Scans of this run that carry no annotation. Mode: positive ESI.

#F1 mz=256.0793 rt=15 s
101.0087 50
119.0183 96
125.0713 112
143.0192 95
145.0345 65
155.0186 48
161.0301 130
167.1176 215
169.0350 57
173.0294 78
185.0301 97
187.0453 69
194.1285 62
195.1130 999
196.1160 124
197.0298 56
203.0400 53
254.1611 120

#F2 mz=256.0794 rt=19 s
84.0452 118
84.0814 247
98.0599 62
119.0193 52
125.0704 174
129.1023 134
130.0858 110
145.0345 38
161.0306 61
167.1179 312
173.0284 45
185.0293 50
195.1127 999
196.1161 119
197.0277 37
203.0394 37
245.0496 40
254.1614 69

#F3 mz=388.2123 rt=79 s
116.0711 100
128.1086 58
138.0561 38
164.1086 65
170.0822 37
194.0844 30
194.1192 41
212.1293 141
213.1324 35
229.1539 72
230.1395 999
231.1420 50
242.1051 41
248.1490 81
307.1642 303
337.1786 33
355.1866 255
373.1952 53

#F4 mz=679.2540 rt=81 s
163.0760 10
337.1057 579
338.1073 111
339.1181 19
365.1369 999
366.1391 228
367.1476 26

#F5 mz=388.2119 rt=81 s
116.0702 60
128.1048 45
164.1084 107
170.0820 41
170.1190 29
194.1173 38
196.1332 41
212.1297 180
229.1536 67
230.1391 999
231.1447 41
242.1019 39
248.1490 45
307.1660 309
337.1789 29
355.1864 278
356.1933 24
373.1992 67

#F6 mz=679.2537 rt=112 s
149.0598 12
337.1062 487
338.1086 90
365.0470 17
365.1375 999
366.1413 237
367.1463 35

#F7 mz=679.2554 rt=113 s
149.0616 12
243.0996 21
337.1061 438
338.1099 91
339.1137 17
365.0624 11
365.1379 999
366.1413 270
367.1427 19
513.1433 14
622.0300 10

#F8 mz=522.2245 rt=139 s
105.0341 51
149.0590 50
209.0791 139
337.1086 999
338.1091 161
339.1117 78
379.1602 66
492.2036 44
522.2208 300

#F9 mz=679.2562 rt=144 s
163.0759 10
243.1049 11
337.0385 16
337.1070 521
338.1086 91
339.1183 14
365.1382 999
366.1413 250
367.1453 51
391.0965 13

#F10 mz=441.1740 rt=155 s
70.0680 47
105.0329 40
116.0707 39
185.0451 91
197.0106 40
204.0779 44
213.1254 135
233.0807 93
285.0580 49
399.0769 47
441.1757 999

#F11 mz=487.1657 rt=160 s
105.0348 50
116.0743 46
180.1049 44
198.1144 65
209.0788 486
212.1306 42
216.1275 166
229.1571 92
230.1418 48
265.1548 235
285.0655 44
293.1499 46
299.1555 46
301.0744 999
302.0786 152
303.0715 42
406.2372 69
454.2618 75

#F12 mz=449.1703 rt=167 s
130.0659 198
144.0822 29
146.0611 52
156.0836 60
159.0930 30
183.0936 245
184.0774 832
185.0806 132
188.0715 106
194.0639 29
229.0988 999
230.1010 155
245.0753 40
253.0976 36
256.1602 39
257.0935 44
281.0926 30
313.2292 29

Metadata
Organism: Homo sapiens
Acquired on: maXis
Preparation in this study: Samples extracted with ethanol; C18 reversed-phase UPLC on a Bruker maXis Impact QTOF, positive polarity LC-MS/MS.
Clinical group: healthy late preterm infant
Method: C18 RP-UPLC maXis Impact positive mode
Material: feces
Keywords: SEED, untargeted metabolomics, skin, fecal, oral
